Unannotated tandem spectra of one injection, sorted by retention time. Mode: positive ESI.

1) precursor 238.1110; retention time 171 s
103.051 17
120.079 54
121.079 8
121.104 8
166.085 21
192.098 100
193.099 7
198.988 7
203.104 6

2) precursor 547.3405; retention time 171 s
89.059 63
103.040 16
111.046 10
131.071 9
133.086 100
141.094 9
177.110 70
221.137 29
232.033 9
283.172 11
309.188 13
323.992 9
371.225 11
382.249 10
470.293 9
478.228 9
503.304 14
545.817 9

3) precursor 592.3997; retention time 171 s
89.064 12
97.062 12
132.100 11
133.086 37
170.133 11
177.114 12
222.043 11
241.293 13
252.150 12
309.141 10
336.207 10
351.218 10
381.232 10
395.236 10
395.790 10
547.330 100
574.339 22
589.376 15

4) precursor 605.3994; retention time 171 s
133.097 7
136.071 6
218.142 12
262.162 24
306.195 58
307.196 9
350.224 47
351.217 16
394.246 22
395.257 10
438.293 35
482.313 10
540.504 8
559.358 6
587.347 13
588.361 100
589.363 27
590.370 8

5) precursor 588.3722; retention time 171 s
133.089 25
218.144 27
225.168 19
227.099 17
262.130 16
262.164 18
306.191 100
343.005 16
350.213 79
351.219 17
394.241 46
394.287 15
438.262 56
547.320 26
561.681 17
574.339 45
585.265 17
585.305 27

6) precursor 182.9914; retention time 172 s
87.045 28
97.967 46
113.959 23
138.998 16
141.958 100
158.968 28
159.964 41
160.149 5
160.968 41
164.038 22
164.978 15
166.089 24
177.970 20

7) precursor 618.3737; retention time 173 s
204.123 21
249.142 20
254.056 21
263.979 17
269.931 27
289.940 19
292.174 47
308.184 18
333.950 17
336.197 33
337.219 21
352.232 17
380.230 42
413.257 17
424.246 48
540.007 35
590.356 26
618.368 100

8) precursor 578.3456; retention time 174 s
89.065 6
103.040 8
131.075 7
133.089 8
134.094 5
147.052 4
175.085 4
191.109 5
235.116 10
372.188 4
445.053 4
531.321 4
532.331 4
533.300 4
561.315 44
562.263 7
562.334 9
578.346 100

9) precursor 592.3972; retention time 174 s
89.064 19
133.093 27
262.144 12
282.745 12
283.155 16
285.974 11
299.036 14
317.935 11
333.134 13
512.735 17
513.104 14
515.792 17
533.780 14
547.304 21
547.358 17
574.353 18
584.338 12
592.403 100

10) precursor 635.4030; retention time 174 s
99.041 23
135.078 25
222.122 25
239.145 23
248.145 22
286.117 21
292.182 22
308.214 23
319.118 25
336.200 23
381.228 26
424.262 31
473.017 23
486.309 21
498.805 35
603.385 30
618.366 100
621.391 30

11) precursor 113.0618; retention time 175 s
95.050 37
96.057 8
113.061 100

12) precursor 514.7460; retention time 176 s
133.089 42
177.118 44
273.079 48
307.113 49
317.164 51
338.154 47
392.140 45
406.225 100
406.717 64
415.287 82
415.796 46
417.757 81
417.792 45
418.255 70
418.773 83
419.250 40
460.922 42
511.240 51

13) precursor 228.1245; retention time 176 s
145.935 12
146.964 16
151.104 15
186.950 20
211.123 13
215.029 14
221.038 20
228.122 100

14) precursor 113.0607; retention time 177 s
101.828 4
113.062 100

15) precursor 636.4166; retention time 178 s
90.065 100
93.080 73
133.094 79
167.065 65
202.010 77
221.130 71
228.113 79
335.181 58
344.087 96
353.235 82
371.171 60
396.071 63
435.963 68
445.025 63
452.069 60
591.336 78
617.394 63
633.388 59

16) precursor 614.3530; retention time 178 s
121.107 13
125.099 11
175.118 16
217.123 14
229.099 11
289.179 13
376.176 11
389.172 15
445.210 18
483.680 11
510.159 12
516.296 12
526.308 14
567.461 14
571.285 16
592.952 12
611.524 13
614.355 100

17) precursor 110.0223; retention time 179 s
87.006 69
91.062 7
99.013 15
110.021 100

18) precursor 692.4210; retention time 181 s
83.060 23
199.144 18
262.170 29
306.189 43
350.224 38
352.241 18
393.727 18
395.275 17
427.046 17
438.280 21
482.293 35
513.222 19
526.297 21
647.523 26
676.434 100
676.509 20
677.440 24
689.271 18

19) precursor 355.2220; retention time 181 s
89.062 72
107.041 31
133.088 100
155.086 39
176.132 23
204.121 30
239.125 30
248.153 42
279.181 32
283.162 38
285.131 29
292.176 23
293.171 33
306.187 50
336.215 48
336.758 37
338.701 31
353.709 34

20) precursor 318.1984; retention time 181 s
80.062 14
89.063 49
111.077 12
124.079 9
133.089 100
155.104 16
170.117 10
175.079 7
177.087 15
177.120 48
188.128 53
199.133 18
215.039 8
221.098 9
221.151 11
232.985 7
243.171 8
318.203 17

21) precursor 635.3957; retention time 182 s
89.059 35
110.069 19
133.088 92
175.100 23
177.110 100
221.136 41
250.106 19
267.179 32
301.072 19
309.201 22
334.187 25
353.218 25
371.174 22
384.107 24
415.264 24
415.714 22
459.288 28
617.363 19

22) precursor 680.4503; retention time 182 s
133.053 7
133.077 14
139.033 9
173.144 6
175.102 5
177.103 12
189.129 8
209.154 5
252.192 6
277.202 6
345.184 6
353.213 6
419.250 6
532.625 7
538.320 6
635.377 11
635.429 14
680.460 100

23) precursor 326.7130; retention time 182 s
89.062 100
103.045 37
123.080 31
131.075 42
133.085 67
133.105 43
176.110 50
177.110 57
221.099 43
238.037 39
239.126 33
239.162 31
263.186 32
267.265 32
275.113 39
285.271 34
311.115 32
318.184 62

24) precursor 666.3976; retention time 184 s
103.040 17
133.086 20
177.091 8
212.099 7
246.155 8
338.211 7
370.044 8
405.052 7
417.193 7
446.229 7
459.288 7
515.755 9
619.360 12
622.026 49
623.030 15
649.359 27
664.416 7
666.389 100

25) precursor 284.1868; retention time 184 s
159.085 4
205.124 3
225.109 2
229.150 3
265.066 4
268.269 2
282.173 4
284.183 100

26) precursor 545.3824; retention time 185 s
99.075 18
132.103 16
133.088 26
201.132 23
284.182 100
407.196 16
422.260 15
436.215 18
436.292 16
447.765 45
458.789 25
459.277 18
459.785 18
467.306 46
490.223 16
498.484 19
529.347 16
543.302 20

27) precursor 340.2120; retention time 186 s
89.060 85
90.063 16
124.080 15
130.087 23
133.087 100
134.090 14
135.081 19
155.100 35
177.110 26
188.123 17
203.128 18
215.071 18
233.141 20
243.149 18
257.118 16
279.170 17
322.100 21
338.193 20

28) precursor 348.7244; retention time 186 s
89.061 100
104.047 16
133.083 61
155.107 23
177.083 22
177.114 18
198.122 26
199.123 22
219.122 15
219.158 16
221.139 72
265.157 19
298.031 22
303.098 17
318.204 17
329.117 17
337.206 15
340.208 28

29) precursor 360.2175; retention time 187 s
88.052 40
136.051 48
148.088 41
177.114 56
183.045 61
212.157 64
221.148 100
232.132 84
255.092 64
257.246 50
261.181 40
284.141 57
289.070 49
307.175 40
329.190 59
341.205 100
351.142 53
351.200 48

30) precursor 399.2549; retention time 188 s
114.097 9
125.050 10
143.091 10
157.090 11
160.093 10
167.951 11
177.106 13
184.098 12
191.061 9
206.060 22
209.123 10
211.093 100
248.149 12
344.228 10
352.232 10
365.211 11
382.220 17
393.222 10

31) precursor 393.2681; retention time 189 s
89.057 64
133.082 70
164.040 27
175.091 29
176.106 29
177.109 100
181.073 26
211.071 26
211.094 71
223.164 39
233.156 40
261.128 28
265.171 60
298.915 28
311.137 33
333.175 28
349.159 30
354.236 35

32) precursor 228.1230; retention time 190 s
127.059 74
133.068 72
139.941 52
145.927 100
155.101 14
175.085 80
183.099 17
184.112 81
185.084 68
190.817 16

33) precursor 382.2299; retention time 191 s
121.064 21
131.091 28
132.103 23
133.089 22
180.170 22
231.141 20
239.036 19
245.127 20
250.064 21
253.023 23
254.142 31
268.162 19
320.946 28
331.162 27
363.183 40
368.125 35
373.212 100
373.719 25

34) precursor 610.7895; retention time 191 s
108.056 17
133.086 22
166.084 19
177.114 19
188.101 27
221.141 26
511.327 64
511.818 19
511.837 18
513.804 78
514.313 52
514.817 24
516.283 100
516.788 26
517.283 19
522.297 21
561.770 27
564.242 20

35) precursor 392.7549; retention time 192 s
87.076 8
89.062 67
102.070 17
124.078 8
132.071 7
133.087 100
134.091 14
177.114 97
199.125 13
221.141 34
239.152 10
243.152 18
254.158 7
304.187 8
340.209 13
384.227 27
391.193 11
391.217 11

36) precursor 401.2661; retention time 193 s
89.061 71
117.091 10
133.085 100
134.088 11
155.106 13
177.112 60
188.102 25
221.139 33
243.146 37
265.160 19
383.261 25
384.229 76
384.729 26
385.231 18
392.745 48
393.234 19
395.217 28
395.711 13

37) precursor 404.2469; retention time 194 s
89.060 93
90.066 34
131.078 40
133.086 100
144.075 39
149.006 26
178.115 40
188.106 76
193.044 34
201.930 34
261.806 23
263.129 37
265.160 23
266.867 23
275.146 23
362.003 30
381.190 30
395.235 89

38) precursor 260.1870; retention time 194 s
105.075 3
112.115 4
124.080 3
130.122 14
131.130 5
155.053 4
155.118 5
157.098 4
165.983 3
170.116 3
171.129 4
173.097 4
181.043 3
188.128 18
189.135 4
189.172 3
201.197 4
260.190 100

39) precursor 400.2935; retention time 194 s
103.041 75
124.128 25
133.090 31
147.105 66
205.140 24
219.156 33
221.139 29
223.152 27
307.153 31
325.215 23
330.090 24
339.850 28
351.216 27
376.014 27
383.260 100
384.224 25
384.730 27
398.259 25

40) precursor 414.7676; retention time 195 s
89.059 54
131.071 10
133.087 100
134.090 5
155.102 7
175.101 7
177.113 47
195.120 9
199.123 12
208.137 5
221.138 26
243.151 8
265.166 9
309.182 9
384.236 6
397.259 5
406.249 38
406.748 8

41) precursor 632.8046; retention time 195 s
133.086 67
168.108 32
177.121 24
200.021 25
222.142 26
232.124 32
250.800 25
483.375 26
487.224 26
516.814 28
524.786 23
535.837 24
538.297 46
539.286 28
549.339 30
554.217 23
555.347 100
555.851 27

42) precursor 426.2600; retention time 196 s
89.059 58
133.086 100
166.092 44
177.110 48
178.111 35
188.108 39
210.123 37
212.161 48
232.148 36
253.132 46
254.145 51
283.167 32
307.161 34
311.240 43
397.238 34
407.250 33
417.238 91
417.738 91

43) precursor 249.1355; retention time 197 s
101.059 12
113.060 13
115.053 15
115.077 87
131.070 77
136.046 11
157.122 59
158.117 5
177.094 13
185.112 22
203.126 100
206.168 7
231.125 11

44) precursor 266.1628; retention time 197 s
95.081 13
97.105 13
98.094 10
115.075 15
131.067 20
157.124 58
158.125 9
161.066 11
179.151 11
203.126 99
204.132 18
220.115 9
231.124 49
232.138 11
249.131 100
249.180 9
250.139 10
251.148 12

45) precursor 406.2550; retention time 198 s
89.059 41
103.045 79
131.933 30
133.067 37
148.002 58
188.128 36
211.142 33
221.155 49
228.123 30
281.148 43
291.165 37
295.187 28
299.013 45
356.079 35
372.291 45
390.220 28
390.269 39
406.253 100

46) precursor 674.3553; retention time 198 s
133.087 29
177.113 63
178.114 30
188.110 45
209.099 46
218.096 47
221.141 30
435.215 32
560.298 32
577.362 100
577.427 43
577.864 54
579.850 54
612.771 32
616.525 32
617.352 41
653.328 49
660.392 39

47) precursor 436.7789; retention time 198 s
89.060 54
131.073 10
133.087 100
134.089 20
144.072 8
168.111 8
177.111 60
188.117 9
221.136 11
233.077 12
243.156 11
265.167 22
309.185 13
353.225 9
397.237 14
428.260 17
428.792 10
429.257 8

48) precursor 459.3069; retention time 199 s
89.063 41
133.087 100
156.100 30
157.107 35
177.110 26
186.126 23
228.115 25
230.025 32
233.093 29
259.172 24
309.199 26
329.115 37
337.193 27
397.249 24
441.263 36
450.779 25
451.290 28
457.245 29

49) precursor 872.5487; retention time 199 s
130.089 7
133.086 8
134.086 7
228.127 7
259.111 7
322.176 7
351.175 7
434.322 8
459.244 8
486.302 8
607.127 8
661.153 7
697.150 9
711.218 6
822.413 9
855.524 9
869.079 10
872.548 100

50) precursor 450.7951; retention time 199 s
87.066 8
89.060 20
103.042 11
133.085 18
144.073 8
177.113 10
193.050 30
204.134 8
221.144 10
233.149 10
237.075 12
265.165 7
408.192 7
417.128 7
431.200 9
441.266 7
449.115 8
449.272 100

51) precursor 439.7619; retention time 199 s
89.061 68
124.081 58
133.085 85
155.101 79
177.113 76
178.116 87
179.171 50
199.123 76
221.133 74
228.117 60
228.144 65
233.080 100
243.143 65
378.270 63
422.040 55
423.244 58
428.772 87
429.289 72

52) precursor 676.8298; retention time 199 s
97.067 28
174.089 29
191.107 35
297.153 27
307.168 30
339.040 28
347.133 33
380.862 30
577.333 28
577.868 95
579.839 40
580.848 31
582.302 100
582.817 50
583.320 35
599.390 81
605.278 27
674.849 35

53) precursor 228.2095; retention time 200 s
147.046 26
149.063 100
163.960 56
165.945 59
170.911 42
184.919 41
186.955 39
195.056 42
209.138 41

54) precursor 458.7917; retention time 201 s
89.061 100
124.075 12
130.087 14
133.087 60
177.112 41
199.127 25
205.149 10
219.141 11
220.132 12
221.137 21
243.145 17
265.151 15
305.081 10
309.189 10
353.209 10
397.232 22
450.270 25
458.795 26

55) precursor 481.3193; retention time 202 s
87.048 53
89.058 64
133.084 93
145.076 40
177.111 80
228.111 44
240.084 41
265.165 54
277.107 42
443.163 41
464.213 45
472.777 65
472.826 50
473.309 41
473.841 44
479.245 100
479.723 57
481.324 86

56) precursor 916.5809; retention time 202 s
202.126 26
228.123 44
321.926 30
321.944 27
327.209 45
338.795 25
437.143 24
470.189 23
650.293 32
667.198 26
671.640 23
683.355 26
760.769 24
815.235 26
821.455 37
822.717 36
896.327 27
916.579 100

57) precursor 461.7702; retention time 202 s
89.060 36
133.084 100
171.107 28
177.109 51
178.114 40
188.088 24
193.053 35
228.129 33
237.938 25
251.143 25
257.139 54
265.152 36
273.101 24
295.693 24
305.099 29
347.180 24
415.910 24
459.292 27

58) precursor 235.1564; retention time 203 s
85.065 8
87.103 4
95.047 6
99.082 5
103.078 12
105.095 17
113.071 6
117.097 4
131.074 56
136.080 4
149.070 4
159.135 9
160.149 8
169.057 5
172.106 4
189.148 100
190.154 5
235.159 65

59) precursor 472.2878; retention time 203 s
87.048 16
89.063 48
90.068 7
117.093 9
133.088 100
134.091 8
155.103 19
177.114 60
178.113 7
190.123 7
199.123 6
221.143 22
222.142 6
228.111 5
265.176 13
309.198 8
465.779 9
472.286 9

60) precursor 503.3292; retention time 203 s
89.061 49
104.022 23
133.088 56
161.120 26
173.087 23
177.111 60
221.139 55
258.082 25
265.168 41
299.142 25
390.207 26
391.191 24
441.773 28
466.737 24
486.229 24
494.809 100
495.313 38
503.325 28

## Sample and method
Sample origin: Homo sapiens
Instrument: maXis
Preparation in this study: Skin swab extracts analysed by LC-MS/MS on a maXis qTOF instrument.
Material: skin swab extract
Data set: skin swabs
